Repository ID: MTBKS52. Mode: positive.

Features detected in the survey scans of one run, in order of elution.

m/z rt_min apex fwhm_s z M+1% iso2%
182.986 6.17 1.8e1 4 - - -
1463.619 6.20 2.1e1 4 - - -
151.955 6.21 3.6e0 5 - - -
142.964 6.22 8.1e0 6 - - -
128.958 6.22 7.4e1 8 - - -
182.977 6.22 1.1e1 4 - - -
558.153 6.22 5.1e0 4 - - -
113.022 6.22 4.1e0 3 - - -
141.967 6.23 6.4e1 13 - - -
139.024 6.23 9.1e0 5 - - -
112.967 6.24 1.5e1 3 - - -
1729.645 6.24 3.0e0 5 - - -
1282.019 6.26 4.1e0 5 - - -
331.089 6.27 2.0e1 3 - - -
131.984 6.27 6.1e0 6 - - -
111.985 6.27 2.6e1 16 - - -
100.510 6.27 1.5e1 13 - - -
113.964 6.28 6.2e1 11 - - -
200.014 6.28 7.1e0 4 - - -
982.682 6.28 4.1e0 5 - - -
399.198 6.29 3.3e1 4 - - -
241.892 6.29 1.3e1 4 - - -
102.096 6.29 5.1e0 4 - - -
112.018 6.32 3.4e1 6 - - -
430.139 6.33 4.1e1 4 - - -
117.961 6.33 1.7e1 4 - - -
613.194 6.33 1.3e1 3 - - -
139.014 6.33 8.1e0 3 - - -
128.950 6.33 5.6e1 4 - - -
130.020 6.33 4.1e0 6 - - -
173.003 6.34 6.2e0 3 - - -
159.972 6.35 1.8e1 7 - - -
140.998 6.37 1.3e1 5 - - -
102.092 6.38 8.1e0 2 - - -
778.248 6.39 1.3e1 6 - - -
114.076 6.40 1.5e1 7 - - -
111.982 6.41 3.0e1 8 - - -
112.962 6.41 1.9e1 7 - - -
102.097 6.41 8.1e0 4 - - -
558.183 6.42 6.6e1 3 - - -
